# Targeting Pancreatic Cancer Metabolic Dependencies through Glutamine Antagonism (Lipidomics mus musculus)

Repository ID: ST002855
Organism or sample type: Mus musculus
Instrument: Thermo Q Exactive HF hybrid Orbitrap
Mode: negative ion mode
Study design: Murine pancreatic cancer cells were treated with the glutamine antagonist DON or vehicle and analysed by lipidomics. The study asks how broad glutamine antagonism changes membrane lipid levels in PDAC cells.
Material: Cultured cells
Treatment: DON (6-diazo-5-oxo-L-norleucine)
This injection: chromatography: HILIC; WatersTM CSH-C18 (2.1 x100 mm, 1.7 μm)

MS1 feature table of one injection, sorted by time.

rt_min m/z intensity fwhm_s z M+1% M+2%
2.07 571.2887 3.9e4 9 1 31 -
2.07 688.4981 3.5e4 8 1 54 -
2.07 449.3127 3.3e4 9 - - -
2.07 522.2834 3.2e4 9 1 28 -
2.07 505.3748 1.9e4 10 1 35 -
2.07 421.2991 1.9e4 8 - - -
2.07 438.2645 1.8e4 7 1 39 -
2.07 353.2156 1.5e4 17 - - -
2.07 446.2671 1.2e4 8 - - -
2.07 373.0449 1.2e4 10 - - -
2.07 446.2579 1.1e4 8 - - -
2.07 483.2729 9.4e3 12 - - -
2.07 436.3426 8.7e3 6 - - -
2.07 558.3025 7.1e3 5 - - -
2.07 358.9457 7.0e3 9 - - -
2.07 351.0835 6.9e3 8 - - -
2.07 410.2907 6.7e3 5 - - -
2.07 407.2831 6.2e3 8 - - -
2.09 705.4883 2.6e4 8 1 52 -
2.09 526.3147 1.6e4 8 - - -
2.09 525.2633 1.3e4 9 - - -
2.09 678.4696 1.1e4 5 - - -
2.09 770.5016 1.1e4 8 1 77 -
2.09 403.2541 8.9e3 9 - - -
2.09 679.4724 8.7e3 7 - - -
2.09 784.5168 8.7e3 7 - - -
2.09 367.2309 8.4e3 9 - - -
2.09 352.2127 8.0e3 13 - - -
2.09 540.2140 7.8e3 9 - - -
2.09 512.2991 7.3e3 10 - - -
2.09 437.1765 7.2e3 10 - - -
2.09 409.2445 6.5e3 12 - - -
2.11 489.1902 4.3e4 10 - - -
2.11 503.2060 3.5e4 9 1 28 -
2.11 571.1935 2.2e4 9 1 28 -
2.11 653.1968 9.5e3 14 - - -
2.11 394.1480 7.9e3 9 - - -
2.11 436.3215 7.0e3 4 - - -
2.11 451.2134 6.6e3 13 - - -
2.11 679.4070 6.1e3 5 - - -
2.13 397.1584 4.1e4 10 1 26 38
2.13 459.1493 2.6e4 10 1 28 9
2.13 701.3892 1.0e4 9 - - -
2.13 479.1614 1.0e4 8 - - -
2.13 506.1802 9.9e3 9 - - -
2.13 585.2095 8.6e3 9 - - -
2.13 459.1593 6.3e3 14 - - -
2.13 482.1360 6.2e3 13 - - -
2.13 437.1673 6.0e3 8 - - -
2.13 561.1648 6.0e3 7 - - -
2.15 509.2884 5.5e4 9 1 30 6
2.15 401.2344 1.0e4 9 - - -
2.15 404.2088 7.3e3 10 - - -
2.15 448.3433 7.1e3 9 1 48 -
2.18 552.3310 1.9e4 12 1 24 -
2.18 355.2280 1.9e4 8 1 31 -
2.18 351.2442 7.9e3 7 - - -
2.18 538.3153 6.5e3 11 1 28 -
2.20 396.2544 1.2e4 8 1 31 -
2.26 623.3209 1.4e4 12 1 31 -
2.33 418.3541 3.7e4 8 1 30 -
2.33 404.3384 1.7e4 8 1 33 -
2.35 436.3434 5.4e4 9 1 30 3
2.37 443.9726 6.2e3 38 - - -
2.42 387.2332 1.9e4 8 1 33 -
2.42 583.3260 1.2e4 8 1 34 -
2.46 441.2034 5.9e3 8 1 23 -
2.57 481.2992 1.4e4 6 - - -
2.57 367.1499 8.9e3 5 - - -
2.59 450.5330 6.0e4 5 - - -
2.59 424.2854 3.2e4 6 1 27 -
2.59 488.3047 2.0e4 8 - - -
2.59 412.9664 1.9e4 12 - - -
2.59 433.3352 1.8e4 12 - - -
2.59 455.0130 1.4e4 14 - - -
2.59 393.2934 7.9e3 13 - - -
2.61 452.3376 6.0e4 6 1 22 71
2.61 813.6725 5.5e4 6 1 60 -
2.61 762.5677 5.5e4 6 - - -
2.61 776.5833 5.1e4 6 1 65 -
2.61 491.3586 3.5e4 10 1 22 -
2.61 429.2885 3.2e4 10 1 30 55
2.61 483.3432 3.0e4 8 1 26 -
2.61 449.3122 2.7e4 9 - - -
2.61 391.1735 2.2e4 6 - - -
2.61 435.2749 1.9e4 8 - - -
2.61 358.1508 1.6e4 10 - - -
2.61 790.5987 1.6e4 5 - - -
2.61 467.3119 1.6e4 8 - - -
2.61 464.0081 1.3e4 5 - - -
2.61 352.9776 1.3e4 10 - - -
2.61 521.2751 1.3e4 8 - - -
2.61 421.2595 1.2e4 7 - - -
2.61 404.2665 1.2e4 8 - - -
2.61 632.5618 1.1e4 9 - - -
2.61 420.9654 9.0e3 23 - - -
2.61 358.9458 8.1e3 12 - - -
2.61 978.6812 7.2e3 9 - - -
2.63 358.9946 5.2e4 14 - - -
2.63 827.6883 5.1e4 6 1 84 -
